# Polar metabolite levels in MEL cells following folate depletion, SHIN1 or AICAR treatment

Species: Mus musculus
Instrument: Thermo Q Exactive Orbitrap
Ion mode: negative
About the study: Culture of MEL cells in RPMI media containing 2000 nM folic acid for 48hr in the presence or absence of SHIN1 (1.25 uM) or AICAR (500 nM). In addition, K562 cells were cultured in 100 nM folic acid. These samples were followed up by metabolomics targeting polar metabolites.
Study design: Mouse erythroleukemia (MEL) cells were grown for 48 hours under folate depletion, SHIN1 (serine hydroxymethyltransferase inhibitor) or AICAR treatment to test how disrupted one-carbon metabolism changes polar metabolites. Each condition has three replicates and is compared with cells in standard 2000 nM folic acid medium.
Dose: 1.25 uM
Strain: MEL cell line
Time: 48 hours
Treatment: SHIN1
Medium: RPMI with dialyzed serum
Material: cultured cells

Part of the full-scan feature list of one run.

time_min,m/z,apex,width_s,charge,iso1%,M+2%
13.29,271.009,7.4e4,24,-,-,-
13.29,157.014,6.5e4,19,-,-,-
13.29,243.014,5.5e4,48,-,-,-
13.32,351.038,3.3e5,9,-,-,-
13.32,279.053,2.1e5,10,-,-,-
13.32,332.026,2.0e5,36,-,-,-
13.32,423.022,1.9e5,7,-,-,-
13.32,239.003,1.7e5,34,-,-,-
13.32,316.981,1.3e5,43,-,-,-
13.32,301.020,5.9e4,25,-,-,-
13.32,228.998,5.8e4,61,-,-,-
13.34,96.977,1.6e5,31,-,-,-
13.34,271.057,1.2e5,15,-,-,-
13.34,203.019,6.4e4,87,-,-,-
13.37,132.030,9.8e4,18,-,-,-
13.39,343.042,5.2e5,15,1,12,4
13.39,337.041,1.8e5,22,1,14,-
13.39,334.991,1.1e5,37,-,-,-
13.39,341.026,9.5e4,13,-,-,-
13.39,204.015,8.2e4,16,-,-,-
13.39,359.037,5.6e4,13,-,-,-
13.42,161.009,8.5e5,24,1,6,-
13.42,204.999,1.8e5,18,-,-,-
13.42,145.098,1.4e5,16,-,-,-
13.42,273.025,1.4e5,24,1,15,-
13.42,258.921,1.2e5,282,-,-,-
13.44,142.998,4.8e5,28,1,6,-
13.44,153.112,3.1e5,18,-,-,-
13.44,316.031,1.5e5,21,1,18,-
13.44,124.988,1.3e5,16,-,-,-
13.47,155.994,5.6e4,83,-,-,-
13.57,394.063,2.7e5,13,1,16,-
13.57,350.036,2.4e5,12,-,-,-
13.59,481.088,4.9e5,12,1,19,5
13.59,313.031,1.9e5,15,1,11,-
13.59,336.898,7.4e4,266,-,-,-
13.59,503.070,6.4e4,12,-,-,-
13.62,189.004,6.1e5,12,1,7,-
13.62,115.999,2.4e5,12,-,-,-
13.62,287.004,1.4e5,24,-,-,-
13.62,189.999,8.2e4,12,-,-,-
13.64,115.003,5.0e5,16,1,5,-
13.64,292.978,1.1e5,10,-,-,-
13.64,331.042,7.0e4,12,-,-,-
13.64,370.955,6.1e4,12,-,-,-
13.64,463.077,5.7e4,12,-,-,-
13.66,431.047,1.4e5,15,1,17,-
13.71,140.983,1.6e5,15,-,-,-
13.81,308.995,7.2e4,105,-,-,-
13.81,254.015,6.0e4,49,-,-,-
13.84,75.009,4.8e5,15,-,-,-
13.86,232.924,3.0e5,239,-,-,-
13.86,173.957,1.9e5,216,1,15,-
13.86,237.124,1.7e5,340,-,-,-
13.86,96.977,1.6e5,15,-,-,-
13.86,174.954,1.3e5,207,-,-,-
13.89,127.999,1.1e5,62,-,-,-
13.89,229.062,6.5e4,21,-,-,-
13.91,154.947,4.0e5,234,-,-,-
13.91,369.198,1.8e5,15,1,15,-
13.91,156.078,1.0e5,19,-,-,-
13.91,347.216,6.7e4,15,-,-,-
13.93,195.086,4.7e5,21,1,7,-
13.93,138.093,1.9e5,19,-,-,-
13.93,293.175,1.8e5,386,-,-,-
13.93,235.078,1.5e5,21,-,-,-
13.93,251.015,1.4e5,19,-,-,-
13.93,178.059,9.9e4,22,-,-,-
13.93,174.102,9.1e4,16,-,-,-
13.93,182.109,9.0e4,19,-,-,-
13.93,301.050,8.9e4,25,-,-,-
13.93,379.206,8.4e4,15,-,-,-
13.93,202.035,7.4e4,24,-,-,-
13.96,205.094,1.1e5,24,-,-,-
13.96,174.012,9.1e4,79,-,-,-
13.98,509.083,8.9e4,13,1,16,-
14.01,479.072,1.3e5,13,1,20,-
14.03,145.014,5.2e5,59,-,-,-
14.03,75.009,4.8e5,36,-,-,-
14.03,235.953,2.2e5,115,-,-,-
14.03,96.977,1.5e5,49,-,-,-
14.03,408.042,7.7e4,12,-,-,-
14.03,144.006,5.7e4,22,-,-,-
14.08,317.015,3.4e5,21,1,14,-
14.08,170.993,3.2e5,18,-,-,-
14.13,329.015,7.6e4,36,-,-,-
14.16,116.928,2.3e5,18,-,-,-
14.16,314.999,8.6e4,21,-,-,-
14.18,272.041,1.6e5,15,1,13,-
14.18,270.025,1.1e5,13,-,-,-
14.18,346.042,8.3e4,15,-,-,-
14.18,300.036,7.4e4,15,-,-,-
14.23,273.025,2.1e5,16,1,11,-
14.23,259.009,1.6e5,15,1,9,-
14.23,315.047,1.4e5,13,-,-,-
14.25,336.057,8.9e4,16,1,16,-
14.33,89.024,3.1e5,7,-,-,-
14.33,129.019,1.6e5,7,-,-,-
14.35,347.026,3.6e5,18,1,14,5
14.38,227.019,6.9e4,31,-,-,-
14.48,145.014,3.2e5,31,-,-,-
14.48,89.024,3.1e5,18,-,-,-
14.48,279.053,3.0e5,4,-,-,-
14.48,278.056,6.9e4,4,-,-,-
14.50,271.009,2.6e5,19,-,-,-
14.50,319.031,1.5e5,15,1,9,-
14.55,100.986,3.2e5,6,-,-,-
14.58,345.010,8.4e4,45,1,12,-
14.63,90.971,2.5e5,15,-,-,-
14.65,75.009,4.3e5,15,-,-,-
14.65,272.883,3.5e5,87,-,-,-
14.65,116.928,3.1e5,63,-,-,-
14.65,94.993,2.3e5,152,-,-,-
14.65,117.019,2.2e5,96,-,-,-
14.65,279.053,1.8e5,6,-,-,-
14.65,195.906,1.7e5,75,-,-,-
14.65,101.024,1.6e5,117,-,-,-
14.68,186.004,2.6e5,12,-,-,-
14.68,273.883,7.4e4,60,-,-,-
14.68,192.911,5.6e4,67,-,-,-
14.70,350.860,7.2e4,66,-,-,-
14.85,75.009,3.9e5,9,-,-,-
14.85,100.985,3.5e5,9,-,-,-
14.88,112.937,1.3e5,15,-,-,-
14.95,95.980,2.0e5,12,-,-,-
14.95,96.977,1.4e5,36,-,-,-
14.95,392.047,8.3e4,16,1,17,-
15.00,279.053,9.9e4,7,-,-,-
15.00,298.913,7.0e4,181,-,-,-
15.03,89.024,2.7e5,18,-,-,-
15.03,99.009,2.4e5,21,-,-,-
15.05,75.009,3.8e5,15,1,4,-
15.05,276.931,7.3e4,270,-,-,-
15.10,76.970,2.5e5,61,-,-,-
15.10,95.980,2.0e5,42,-,-,-
15.17,90.971,2.3e5,15,-,-,-
15.22,89.024,2.7e5,7,-,-,-
15.22,99.009,2.6e5,6,-,-,-
15.22,186.004,1.7e5,10,-,-,-
15.30,211.025,6.9e4,46,1,11,-
15.30,310.902,6.5e4,197,-,-,-
15.35,238.892,1.1e5,19,-,-,-
15.40,90.971,2.5e5,7,-,-,-
15.40,99.009,2.4e5,16,-,-,-
15.45,75.009,4.0e5,13,1,2,-
15.47,96.977,1.3e5,12,-,-,-
15.47,306.010,6.0e4,15,-,-,-
15.50,170.997,7.0e4,157,-,-,-
15.50,208.934,6.3e4,164,-,-,-
15.52,406.902,1.4e5,170,1,23,-
15.55,89.024,2.7e5,13,-,-,-
15.55,129.019,1.4e5,10,-,-,-
15.55,318.858,1.3e5,16,-,-,-
15.57,116.983,1.4e5,18,-,-,-
15.67,94.993,2.9e5,16,-,-,-
15.67,96.977,1.4e5,19,-,-,-
15.70,250.947,1.2e5,209,-,-,-
15.75,114.056,7.9e4,58,-,-,-
15.77,89.024,2.7e5,7,-,-,-
15.77,90.971,2.4e5,25,-,-,-
15.77,99.009,2.3e5,24,-,-,-
15.82,75.009,3.8e5,24,1,3,-
15.82,129.019,1.3e5,13,-,-,-
15.92,96.977,1.2e5,7,-,-,-
16.02,96.977,1.2e5,9,-,-,-
16.10,241.035,1.7e5,63,1,12,-
16.12,99.009,2.2e5,15,-,-,-
16.15,89.024,2.6e5,13,-,-,-
16.15,239.019,2.0e5,64,-,-,-
16.15,96.977,1.3e5,13,-,-,-
16.22,100.985,3.9e5,21,-,-,-
16.22,94.993,3.1e5,30,-,-,-
16.25,128.035,3.5e5,27,-,-,-
16.25,117.019,2.0e5,33,-,-,-
16.27,99.009,2.4e5,16,-,-,-
16.30,140.978,7.1e4,148,-,-,-
16.35,120.972,1.0e5,171,-,-,-
16.35,314.886,8.5e4,189,-,-,-
16.37,75.009,3.6e5,40,-,-,-
16.37,89.024,2.6e5,9,-,-,-
16.45,328.925,1.5e5,197,-,-,-
16.45,122.967,9.3e4,158,-,-,-
16.47,90.971,2.3e5,22,-,-,-
16.55,95.980,1.9e5,12,-,-,-
16.62,96.977,1.2e5,9,-,-,-
16.67,94.993,3.2e5,11,-,-,-
16.72,128.035,3.4e5,23,-,-,-
16.72,99.009,2.6e5,20,-,-,-
16.72,313.931,2.4e5,214,-,-,-
16.72,96.977,1.4e5,8,-,-,-
16.77,100.985,4.7e5,25,-,-,-
16.80,105.019,6.5e5,8,-,-,-
16.87,254.919,7.1e4,157,-,-,-
16.92,89.024,2.5e5,14,-,-,-
16.92,99.009,2.2e5,11,-,-,-
16.92,95.980,1.9e5,32,-,-,-
16.95,96.977,1.2e5,12,-,-,-
17.07,128.035,3.4e5,11,-,-,-
17.07,90.971,1.9e5,6,-,-,-
17.07,172.970,1.6e5,245,-,-,-
17.12,75.009,3.4e5,8,-,-,-
17.12,96.977,1.1e5,15,-,-,-
17.12,154.960,8.4e4,211,-,-,-
17.15,94.993,3.7e5,9,-,-,-
17.15,84.009,1.4e5,33,-,-,-
17.20,354.879,5.5e4,75,-,-,-
17.22,94.993,3.6e5,6,-,-,-
17.22,90.971,2.1e5,28,-,-,-
17.22,146.966,1.7e5,14,-,-,-
17.32,89.024,2.4e5,6,-,-,-
17.32,96.977,1.1e5,12,-,-,-
17.40,146.966,3.2e5,15,-,-,-
17.50,576.803,5.7e4,10,-,-,-
17.52,105.019,7.4e5,56,-,-,-
17.55,128.035,3.4e5,24,-,-,-
17.55,89.024,2.9e5,29,-,-,-
17.55,101.981,1.0e5,22,-,-,-
17.57,75.009,3.8e5,47,-,-,-
17.57,99.009,2.8e5,31,-,-,-
17.57,140.965,8.5e4,15,-,-,-
17.57,694.767,6.0e4,9,-,-,-
17.57,194.952,5.6e4,64,-,-,-
17.60,117.019,2.3e5,72,-,-,-
17.60,134.985,1.0e5,25,-,-,-
17.62,156.943,2.1e5,25,-,-,-
17.62,114.056,8.8e4,73,-,-,-
17.64,222.915,1.5e5,22,-,-,-
17.64,180.958,1.4e5,32,-,-,-
17.64,162.952,1.2e5,10,-,-,-
17.64,188.929,1.2e5,10,-,-,-
17.64,800.730,8.6e4,6,-,-,-
17.67,99.009,3.0e5,7,-,-,-
17.67,246.929,1.4e5,33,-,-,-
17.67,944.690,5.7e4,7,-,-,-
17.69,240.949,7.8e4,10,-,-,-
17.69,470.837,7.3e4,7,-,-,-
17.69,286.922,7.1e4,12,-,-,-
17.72,200.957,2.1e5,43,-,-,-
17.72,838.395,1.2e5,20,-,-,-
17.72,140.983,7.2e4,10,-,-,-
17.72,540.818,5.6e4,11,-,-,-
17.74,124.971,2.7e5,13,-,-,-
17.74,372.893,1.6e5,33,-,-,-
17.74,162.969,1.0e5,28,-,-,-
17.74,727.762,6.3e4,13,-,-,-
17.74,515.830,5.9e4,11,-,-,-
17.76,171.960,3.4e5,23,-,-,-
17.76,364.873,2.0e5,20,-,-,-
17.76,306.921,1.9e5,14,-,-,-
17.76,979.344,1.7e5,7,-,-,-
17.76,190.955,1.6e5,27,-,-,-
17.76,262.907,1.3e5,33,-,-,-
17.76,145.979,1.1e5,34,-,-,-
17.76,229.023,1.0e5,17,-,-,-
17.76,346.914,9.7e4,11,-,-,-
17.76,150.962,7.2e4,17,-,-,-
17.76,101.013,6.6e4,9,-,-,-
17.76,944.359,6.5e4,17,-,-,-
17.76,951.692,6.4e4,11,-,-,-
17.79,145.983,6.6e5,11,-,-,-
17.79,122.963,2.7e5,23,-,-,-
17.79,803.072,2.5e5,11,-,-,-
17.79,376.906,1.8e5,24,-,-,-
17.79,478.857,1.4e5,26,-,-,-
17.79,896.038,1.3e5,11,-,-,-
17.79,122.974,1.3e5,16,-,-,-
17.79,336.890,9.0e4,17,-,-,-
17.79,122.960,7.0e4,13,-,-,-
17.79,123.004,7.0e4,9,-,-,-
17.79,122.931,6.8e4,9,-,-,-
17.81,802.738,7.0e5,21,-,-,-
17.81,838.060,5.5e5,21,-,-,-
17.81,266.928,2.4e5,36,-,-,-
17.81,314.918,2.2e5,17,-,-,-
17.81,384.875,2.1e5,20,-,-,-
17.81,719.097,2.0e5,17,-,-,-
17.81,100.982,2.0e5,34,-,-,-
17.81,878.212,2.0e5,18,-,-,-
17.81,732.428,1.9e5,16,3,92,-
17.81,838.728,1.8e5,17,-,-,-
17.81,122.964,1.7e5,9,-,-,-
17.81,860.384,1.7e5,21,3,131,-
17.81,311.890,1.6e5,28,-,-,-
17.81,141.981,1.6e5,30,-,-,-
17.81,416.899,1.6e5,14,-,-,-
17.81,590.814,1.6e5,13,-,-,-
17.81,79.865,1.5e5,16,-,-,-
17.81,256.926,1.3e5,21,-,-,-
17.81,246.897,1.0e5,7,-,-,-
17.81,91.022,9.8e4,33,-,-,-
17.81,655.290,9.2e4,14,-,-,-
17.81,182.988,8.3e4,31,-,-,-
17.83,732.093,8.2e5,16,-,-,-
17.83,334.875,3.3e5,24,-,-,-
17.83,270.928,3.0e5,24,-,-,-
17.83,99.009,2.1e5,10,-,-,-
17.83,167.961,2.0e5,27,-,-,-
17.83,803.405,1.7e5,13,-,-,-
17.83,601.804,1.5e5,9,-,-,-
17.83,347.863,1.4e5,10,-,-,-
17.83,323.904,1.2e5,18,-,-,-
17.83,343.896,1.1e5,20,-,-,-
17.83,144.972,1.0e5,21,-,-,-
17.83,376.882,9.3e4,13,-,-,-
17.83,73.727,5.9e4,18,-,-,-
17.86,202.952,8.1e5,26,-,-,-
17.86,666.281,7.6e5,16,2,73,-
17.86,686.279,6.7e5,17,2,56,-
17.86,970.685,5.8e5,17,-,-,-
17.86,190.943,5.7e5,27,-,-,-
17.86,696.772,5.5e5,17,-,-,-
17.86,633.295,5.5e5,17,2,64,-
17.86,950.689,5.3e5,16,-,-,-
17.86,204.970,2.9e5,18,-,-,-
17.86,648.119,2.8e5,14,-,-,-
17.86,767.751,2.7e5,16,3,75,-
17.86,898.208,2.5e5,18,2,72,-
17.86,951.192,2.3e5,7,-,-,-
17.86,291.895,2.1e5,24,-,-,-
17.86,895.705,2.1e5,6,-,-,-
17.86,310.934,2.0e5,13,-,-,-
17.86,966.014,2.0e5,26,-,-,-
17.86,931.192,1.9e5,13,-,-,-
17.86,661.450,1.8e5,13,-,-,-
17.86,237.932,1.7e5,17,-,-,-
17.86,527.829,1.6e5,14,-,-,-
17.86,438.865,1.6e5,27,-,-,-
17.86,538.819,1.4e5,11,-,-,-
17.86,417.859,1.3e5,27,-,-,-
17.86,328.879,1.3e5,30,-,-,-
17.86,450.841,1.2e5,21,-,-,-
17.86,366.884,1.2e5,14,-,-,-
17.86,166.961,1.2e5,20,-,-,-
17.86,70.312,1.1e5,18,-,-,-
17.86,931.024,1.0e5,10,-,-,-
17.86,85.752,9.8e4,11,-,-,-
17.86,85.751,9.3e4,14,-,-,-
17.86,146.979,8.6e4,17,-,-,-
17.88,246.942,8.6e5,26,-,-,-
17.88,767.416,8.0e5,13,-,-,-
17.88,613.299,7.6e5,17,-,-,-
17.88,654.788,6.7e5,17,-,-,-
17.88,560.316,6.6e5,13,2,55,-
17.88,789.406,6.4e5,16,-,-,-
17.88,580.312,5.8e5,16,2,86,-
17.88,719.264,5.6e5,18,2,113,-
17.88,354.892,4.7e5,18,-,-,-
17.88,864.721,4.6e5,18,-,-,-
17.88,983.674,4.5e5,16,1,31,-
17.88,758.757,4.4e5,18,-,-,-
17.88,873.380,4.2e5,23,-,-,-
17.88,895.370,3.9e5,11,-,-,-
17.88,792.244,3.8e5,17,2,86,-
17.88,303.909,3.3e5,16,-,-,-
17.88,825.228,3.1e5,16,-,-,-
17.88,188.931,3.1e5,27,-,-,-
17.88,387.878,3.0e5,14,-,-,-
17.88,389.877,3.0e5,20,-,-,-
17.88,719.432,2.7e5,11,-,-,-
17.88,760.755,2.4e5,11,-,-,-
17.88,692.784,2.4e5,17,-,-,-
17.88,707.771,2.3e5,9,-,-,-
17.88,789.740,2.2e5,17,-,-,-
17.88,91.637,2.0e5,18,-,-,-
17.88,813.736,2.0e5,9,-,-,-
17.88,91.639,2.0e5,18,-,-,-
17.88,419.866,1.9e5,17,-,-,-
17.88,95.980,1.9e5,69,-,-,-
17.88,874.049,1.6e5,13,-,-,-
17.88,183.984,1.6e5,13,-,-,-
17.88,352.894,1.2e5,23,-,-,-
17.88,303.901,1.1e5,27,-,-,-
17.88,73.978,1.1e5,20,-,-,-
17.88,76.200,1.1e5,17,-,-,-
17.88,103.413,1.1e5,18,-,-,-
17.88,332.900,1.1e5,33,-,-,-
17.88,70.313,1.0e5,18,-,-,-
17.88,188.956,1.0e5,16,-,-,-
17.88,103.411,1.0e5,18,-,-,-
17.88,100.219,1.0e5,18,-,-,-
17.88,296.918,9.0e4,14,-,-,-
17.88,412.886,8.4e4,13,-,-,-
17.88,87.973,6.2e4,13,-,-,-
17.91,652.790,8.1e5,18,-,-,-
17.91,908.707,7.2e5,18,-,-,-
17.91,860.050,4.3e5,24,-,-,-
17.91,944.024,3.2e5,10,-,-,-
17.91,845.228,3.0e5,13,2,77,-
17.91,162.965,2.6e5,28,-,-,-
17.91,84.009,2.6e5,149,-,-,-
17.91,754.420,2.5e5,9,-,-,-
17.91,378.886,2.5e5,17,-,-,-
17.91,315.401,2.2e5,20,-,-,-
17.91,683.776,2.1e5,17,3,163,-
17.91,270.942,1.9e5,20,-,-,-
17.91,124.001,1.8e5,28,-,-,-
17.91,697.106,1.7e5,16,-,-,-
17.91,333.898,1.7e5,23,-,-,-
17.91,356.903,1.5e5,20,-,-,-
17.91,356.884,1.3e5,23,-,-,-
